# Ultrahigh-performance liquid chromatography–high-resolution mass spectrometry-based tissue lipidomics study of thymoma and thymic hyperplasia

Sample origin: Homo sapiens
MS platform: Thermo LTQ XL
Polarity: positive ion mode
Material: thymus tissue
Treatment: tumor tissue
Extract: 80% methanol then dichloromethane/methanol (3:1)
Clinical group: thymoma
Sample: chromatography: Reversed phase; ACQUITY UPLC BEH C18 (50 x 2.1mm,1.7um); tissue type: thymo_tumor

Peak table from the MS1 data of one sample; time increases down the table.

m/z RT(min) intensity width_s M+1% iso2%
723.048 6.20 3.2e4 12 - -
792.607 6.20 3.1e4 14 - -
703.853 6.20 1.9e4 17 46 -
752.558 6.20 1.8e4 12 69 -
703.832 6.20 1.7e4 12 - -
703.908 6.20 1.6e4 11 - -
703.986 6.20 1.4e4 9 76 -
703.465 6.22 4.1e4 18 - -
703.734 6.22 3.9e4 14 29 -
703.420 6.22 3.6e4 13 70 -
704.490 6.22 2.1e4 5 - -
704.422 6.22 1.8e4 5 45 -
862.624 6.23 8.5e4 19 57 -
704.618 6.23 8.2e4 7 - -
767.543 6.23 2.4e4 19 - -
703.787 6.23 2.2e4 7 - -
703.189 6.23 1.1e4 7 - -
704.095 6.23 1.0e4 8 158 -
703.674 6.25 5.4e4 15 28 -
704.479 6.25 2.3e4 14 - -
768.593 6.25 1.4e4 6 - -
703.893 6.25 1.3e4 12 - -
703.522 6.26 1.0e5 12 46 -
703.499 6.26 5.0e4 5 - -
734.578 6.26 1.8e4 4 - -
185.512 6.26 1.4e4 10 - -
704.547 6.28 6.3e4 5 - -
185.377 6.28 3.0e4 10 - -
707.587 6.28 2.8e4 13 - -
185.492 6.28 1.2e4 10 - -
200.120 6.29 3.8e4 4 - -
783.720 6.29 3.8e4 8 58 34
782.767 6.29 3.4e4 7 - -
783.195 6.29 1.8e4 18 - -
784.778 6.29 1.1e4 4 - -
782.403 6.31 7.1e4 7 79 -
782.419 6.31 5.7e4 9 99 -
783.407 6.31 3.3e4 13 98 -
783.793 6.31 2.6e4 11 - -
755.054 6.31 2.4e4 13 85 -
782.142 6.31 2.3e4 7 - -
782.180 6.31 2.3e4 18 - -
785.183 6.31 1.7e4 7 - -
821.528 6.31 1.6e4 22 - -
198.179 6.31 1.5e4 14 - -
1146.832 6.31 1.5e4 7 - -
173.796 6.32 6.8e4 6 - -
783.712 6.32 3.6e4 17 60 35
783.419 6.32 2.4e4 7 134 -
782.884 6.32 2.3e4 8 80 -
784.515 6.32 2.3e4 11 - -
782.165 6.32 1.9e4 6 75 65
788.968 6.32 1.8e4 18 - -
783.908 6.32 1.8e4 15 - -
797.586 6.32 1.7e4 10 - -
785.535 6.32 1.3e4 6 - -
524.650 6.32 1.1e4 11 - -
786.579 6.34 9.9e4 20 13 -
195.645 6.34 8.6e4 23 - -
785.596 6.34 6.4e4 18 - -
173.907 6.34 5.9e4 6 - -
818.603 6.34 4.9e4 22 59 -
783.729 6.34 4.0e4 18 - -
783.430 6.34 3.9e4 19 52 -
195.771 6.34 3.8e4 16 - -
782.205 6.34 3.2e4 12 - -
782.817 6.34 3.1e4 17 72 -
429.333 6.34 3.0e4 19 - -
782.217 6.34 2.8e4 7 - -
782.225 6.34 2.7e4 7 - -
965.994 6.34 2.3e4 18 - -
782.132 6.34 2.2e4 7 - -
794.060 6.34 2.1e4 14 - -
782.970 6.34 1.9e4 9 - -
776.255 6.34 1.7e4 19 - -
864.629 6.34 1.5e4 12 - -
773.545 6.34 1.4e4 6 - -
174.018 6.34 1.4e4 11 - -
283.548 6.34 1.4e4 17 - -
782.336 6.35 3.6e4 18 - -
782.302 6.35 3.4e4 16 119 -
782.191 6.35 2.5e4 11 - -
707.560 6.35 2.2e4 6 - -
782.015 6.35 2.2e4 7 142 -
783.819 6.35 2.0e4 14 - -
782.951 6.35 1.9e4 9 - -
783.139 6.35 1.8e4 15 - -
783.920 6.35 1.8e4 12 112 -
783.011 6.35 1.6e4 10 - -
784.895 6.35 1.3e4 8 - -
785.351 6.35 1.1e4 7 - -
722.513 6.37 1.0e5 18 - -
804.550 6.37 7.3e4 19 51 -
783.662 6.37 3.5e4 14 55 -
783.209 6.37 2.6e4 9 - -
784.706 6.37 2.4e4 10 - -
783.952 6.37 1.8e4 10 77 -
781.969 6.37 1.5e4 8 - -
793.032 6.37 1.4e4 15 - -
782.985 6.37 1.4e4 14 - -
782.757 6.38 5.8e4 15 64 27
782.391 6.38 5.5e4 20 44 -
782.375 6.38 5.1e4 16 45 -
195.896 6.38 3.9e4 21 - -
782.247 6.38 3.2e4 19 57 -
783.778 6.38 2.7e4 13 - -
781.572 6.38 2.3e4 23 90 -
782.477 6.39 9.6e4 14 - -
782.461 6.39 8.8e4 18 - -
808.640 6.39 6.9e4 13 - -
782.321 6.39 4.1e4 18 - -
808.697 6.39 3.8e4 6 - -
782.296 6.39 3.8e4 14 - -
782.858 6.39 3.2e4 9 70 -
766.549 6.39 2.6e4 6 - -
731.597 6.39 1.8e4 18 - -
114.066 6.39 1.7e4 5 - -
241.496 6.39 1.4e4 7 - -
198.980 6.39 1.1e4 12 - -
190.812 6.39 1.0e4 4 - -
782.494 6.41 1.1e5 12 46 -
782.277 6.41 2.7e4 15 129 -
198.857 6.41 2.4e4 13 - -
740.559 6.41 1.9e4 16 - -
198.341 6.41 1.6e4 5 - -
315.425 6.41 1.6e4 6 - -
283.839 6.41 1.3e4 15 - -
274.275 6.41 1.1e4 9 - -
198.260 6.42 7.1e4 13 - -
782.846 6.42 3.6e4 11 62 -
820.523 6.42 3.1e4 21 - -
732.492 6.42 3.1e4 21 - -
809.685 6.42 2.1e4 10 - -
754.539 6.42 1.8e4 10 - -
899.542 6.42 1.6e4 15 - -
802.044 6.42 1.4e4 13 - -
904.590 6.44 6.6e4 12 - -
809.545 6.44 5.4e4 13 - -
782.257 6.44 4.2e4 18 - -
202.149 6.44 3.8e4 18 - -
782.890 6.44 3.6e4 19 56 -
782.266 6.44 3.4e4 18 103 -
429.325 6.44 3.2e4 8 - -
830.566 6.44 2.8e4 18 59 -
965.977 6.44 2.7e4 7 - -
183.141 6.44 1.8e4 33 - -
787.582 6.44 1.6e4 7 - -
283.645 6.44 1.3e4 5 - -
809.619 6.45 6.5e4 13 - -
782.409 6.45 5.4e4 18 59 -
732.520 6.45 5.2e4 23 - -
782.312 6.45 3.7e4 16 - -
782.238 6.45 2.7e4 10 54 -
782.125 6.45 2.1e4 10 - -
782.921 6.45 2.1e4 10 - -
202.400 6.45 1.9e4 19 - -
782.081 6.45 1.7e4 10 - -
866.521 6.45 1.2e4 14 - -
782.453 6.47 6.2e4 20 73 -
782.434 6.47 5.9e4 19 59 -
176.797 6.47 1.8e4 8 - -
782.215 6.47 1.7e4 6 - -
898.537 6.47 1.7e4 22 - -
786.127 6.47 1.6e4 17 - -
783.812 6.47 1.4e4 18 - -
928.589 6.48 8.3e4 10 48 16
198.254 6.48 7.4e4 3 - -
808.653 6.48 6.1e4 14 59 -
808.526 6.48 5.6e4 15 45 -
723.516 6.48 4.7e4 18 - -
812.595 6.48 4.6e4 16 - -
808.717 6.48 2.7e4 13 - -
808.452 6.48 2.6e4 9 - -
754.577 6.48 2.5e4 11 49 -
783.802 6.48 2.5e4 8 61 -
783.340 6.48 2.2e4 16 227 -
783.085 6.48 1.8e4 10 105 -
768.590 6.48 1.6e4 12 - -
810.560 6.48 1.5e4 16 - -
189.238 6.48 1.3e4 15 - -
176.685 6.48 1.3e4 11 - -
198.251 6.50 7.2e4 4 - -
808.537 6.50 6.5e4 13 - -
782.719 6.50 6.4e4 4 - -
783.485 6.50 5.0e4 18 - -
782.352 6.50 4.5e4 17 153 -
783.473 6.50 4.4e4 19 - -
808.688 6.50 3.0e4 13 - -
812.542 6.50 2.9e4 17 - -
809.646 6.50 2.5e4 8 - -
808.742 6.50 2.5e4 9 - -
782.869 6.50 2.4e4 18 - -
782.232 6.50 2.4e4 18 63 -
782.196 6.50 2.3e4 8 - -
783.767 6.50 2.2e4 7 - -
733.513 6.50 1.3e4 11 - -
294.577 6.50 1.3e4 8 - -
198.986 6.50 1.1e4 12 - -
782.691 6.51 6.6e4 20 53 -
783.689 6.51 3.4e4 11 - -
808.478 6.51 3.1e4 12 - -
782.892 6.51 3.1e4 5 58 -
808.704 6.51 2.8e4 10 - -
782.160 6.51 1.2e4 6 - -
200.125 6.53 5.2e4 29 - -
808.503 6.53 4.6e4 17 71 -
809.669 6.53 2.7e4 7 - -
732.626 6.53 2.4e4 14 - -
930.607 6.53 2.1e4 11 - -
782.808 6.53 2.0e4 9 - -
732.501 6.54 3.0e4 21 - -
813.545 6.54 1.4e4 22 - -
879.580 6.54 1.2e4 10 - -
809.561 6.55 5.3e4 8 - -
816.552 6.55 3.0e4 15 - -
757.566 6.55 1.9e4 4 - -
808.440 6.55 1.7e4 6 - -
733.594 6.57 2.6e4 15 - -
885.617 6.57 2.6e4 16 - -
780.590 6.57 2.3e4 10 - -
171.240 6.58 2.0e4 10 - -
759.084 6.58 1.7e4 4 - -
793.575 6.60 2.3e4 4 - -
192.610 6.60 2.0e4 16 - -
198.179 6.60 1.6e4 59 - -
198.340 6.60 1.6e4 37 - -
793.033 6.60 1.3e4 20 - -
198.260 6.61 7.4e4 12 - -
758.440 6.61 6.5e4 17 41 -
200.123 6.61 4.6e4 5 - -
758.415 6.61 4.4e4 11 56 -
758.864 6.61 3.4e4 8 - -
758.843 6.61 2.3e4 17 - -
874.537 6.61 2.3e4 21 - -
171.128 6.61 2.0e4 16 - -
758.947 6.61 1.7e4 4 - -
758.473 6.63 1.0e5 17 51 -
758.680 6.63 8.5e4 12 - -
758.696 6.63 7.5e4 20 - -
780.551 6.63 7.3e4 23 47 -
758.704 6.63 6.2e4 17 43 -
758.393 6.63 4.6e4 18 99 -
837.609 6.63 4.5e4 23 - -
782.487 6.63 4.2e4 9 - -
189.896 6.63 3.8e4 26 - -
758.318 6.63 3.5e4 8 112 -
800.492 6.63 2.8e4 34 - -
758.290 6.63 2.8e4 14 - -
759.752 6.63 2.3e4 12 - -
315.425 6.63 2.2e4 6 - -
759.392 6.63 2.1e4 10 - -
759.156 6.63 2.0e4 5 - -
761.001 6.63 2.0e4 11 58 -
241.498 6.63 1.6e4 6 - -
759.529 6.64 9.3e4 15 - -
189.645 6.64 8.1e4 27 17 -
782.643 6.64 5.1e4 8 - -
732.581 6.64 5.0e4 5 - -
168.462 6.64 3.8e4 13 - -
809.618 6.64 3.6e4 5 - -
758.303 6.64 3.4e4 13 - -
703.601 6.64 2.5e4 9 - -
757.569 6.64 2.1e4 20 - -
758.205 6.64 2.0e4 9 - -
759.318 6.64 1.9e4 8 61 -
758.195 6.64 1.6e4 8 - -
816.588 6.66 5.8e4 11 - -
758.833 6.66 2.8e4 17 56 -
758.252 6.66 2.5e4 5 - -
759.780 6.66 2.4e4 12 - -
758.900 6.66 2.4e4 17 115 -
758.228 6.66 2.0e4 6 - -
758.240 6.66 1.9e4 16 - -
758.092 6.66 1.6e4 10 - -
752.543 6.66 1.5e4 17 - -
274.275 6.66 1.1e4 7 - -
733.580 6.67 4.0e4 11 - -
790.590 6.67 2.9e4 10 - -
758.879 6.67 2.7e4 20 70 -
758.891 6.67 2.1e4 20 - -
759.768 6.67 1.8e4 12 - -
794.569 6.67 1.5e4 10 - -
760.817 6.67 1.4e4 16 - -
759.648 6.69 6.4e4 19 - -
198.257 6.69 6.2e4 5 - -
758.424 6.69 5.2e4 18 - -
189.770 6.69 2.7e4 19 - -
682.560 6.69 2.3e4 18 - -
759.805 6.69 1.4e4 9 - -
758.688 6.70 7.5e4 20 43 21
200.127 6.70 4.7e4 11 - -
758.383 6.70 4.0e4 16 130 -
784.503 6.70 2.8e4 6 - -
817.592 6.70 2.5e4 21 - -
759.727 6.70 2.2e4 16 - -
759.870 6.70 1.9e4 4 - -
759.181 6.70 1.6e4 17 - -
782.542 6.71 1.0e5 11 - -
758.462 6.71 8.6e4 20 - -
759.677 6.71 4.6e4 22 34 -
820.583 6.71 4.4e4 21 - -
760.617 6.71 3.7e4 20 - -
759.668 6.71 3.6e4 22 42 -
758.276 6.71 3.2e4 11 126 -
758.873 6.71 3.1e4 14 75 -
784.478 6.71 2.9e4 11 - -
783.528 6.71 2.8e4 7 - -
758.948 6.71 1.8e4 10 - -
813.545 6.71 1.3e4 6 - -
294.577 6.71 1.1e4 6 - -
876.556 6.71 1.0e4 4 - -
758.339 6.73 3.6e4 13 222 -
796.523 6.73 3.6e4 17 - -
273.494 6.73 2.8e4 40 - -
769.559 6.73 2.4e4 12 - -
782.658 6.73 2.0e4 8 - -
618.245 6.73 1.7e4 10 - -
862.561 6.73 1.4e4 10 - -
784.545 6.74 1.0e5 10 - -
198.262 6.74 7.8e4 3 - -
784.532 6.74 5.2e4 15 - -
759.478 6.74 4.8e4 24 - -
783.610 6.74 4.7e4 8 - -
782.626 6.74 4.6e4 7 - -
808.560 6.74 4.3e4 13 - -
759.701 6.74 3.8e4 17 - -
732.532 6.74 3.5e4 10 - -
784.697 6.74 2.9e4 6 - -
710.512 6.74 2.4e4 17 - -
966.007 6.74 2.3e4 10 - -
764.676 6.74 1.8e4 27 - -
198.343 6.74 1.6e4 11 - -
198.181 6.74 1.5e4 11 - -
241.504 6.74 1.5e4 12 - -
758.162 6.74 1.4e4 7 - -
524.651 6.74 1.2e4 3 - -
190.819 6.74 1.1e4 6 - -
783.552 6.76 5.5e4 7 - -
758.404 6.76 4.9e4 10 102 -
758.911 6.76 3.0e4 7 - -
759.739 6.76 2.8e4 10 - -
834.627 6.76 2.6e4 17 - -
783.504 6.76 2.1e4 6 - -
758.219 6.76 2.0e4 13 - -
758.980 6.76 1.8e4 14 - -
784.407 6.76 1.7e4 4 148 -
842.523 6.76 1.6e4 9 - -
762.012 6.76 1.2e4 9 - -
758.649 6.77 1.0e5 14 - -
758.489 6.77 7.8e4 12 - -
200.122 6.77 4.6e4 6 - -
784.667 6.77 4.0e4 25 - -
758.360 6.77 3.8e4 21 67 -
758.776 6.77 3.8e4 19 - -
192.856 6.77 2.0e4 22 - -
171.352 6.77 1.5e4 11 - -
785.481 6.77 1.4e4 11 - -
758.972 6.77 1.3e4 7 - -
283.548 6.77 1.3e4 60 - -
283.839 6.77 1.2e4 19 - -
732.592 6.79 2.4e4 6 - -
758.959 6.79 2.3e4 8 - -
704.595 6.79 1.8e4 18 - -
200.119 6.79 1.5e4 6 - -
743.580 6.79 1.4e4 9 - -
758.230 6.79 1.3e4 9 - -
730.539 6.79 1.1e4 8 - -
758.768 6.80 3.5e4 16 - -
758.803 6.80 3.3e4 14 - -
759.415 6.80 2.1e4 17 - -
758.249 6.80 2.1e4 7 74 -
740.505 6.80 1.9e4 4 - -
758.989 6.80 1.7e4 5 - -
171.464 6.80 1.1e4 10 - -
192.984 6.80 1.1e4 8 - -
785.626 6.82 6.6e4 7 - -
758.747 6.82 5.2e4 21 - -
758.814 6.82 3.7e4 17 - -
758.329 6.82 3.3e4 18 - -
966.025 6.82 3.1e4 30 - -
429.347 6.82 3.0e4 30 - -
168.573 6.82 2.5e4 17 - -
315.435 6.82 1.7e4 11 - -
784.749 6.82 1.5e4 14 - -
742.576 6.83 2.5e4 18 - -
821.587 6.83 2.4e4 22 - -
761.003 6.83 2.2e4 13 - -
758.848 6.83 2.1e4 23 - -
758.318 6.83 2.1e4 6 102 -
740.492 6.83 1.6e4 16 - -
794.607 6.83 1.4e4 10 - -
599.488 6.83 1.1e4 4 - -
758.758 6.85 3.5e4 16 - -
690.507 6.86 2.8e4 28 - -
785.513 6.86 2.2e4 13 - -
856.580 6.86 2.2e4 20 - -
760.518 6.86 2.1e4 11 - -
784.362 6.86 1.3e4 10 - -
759.543 6.88 8.2e4 13 - -
828.561 6.88 1.3e4 19 - -
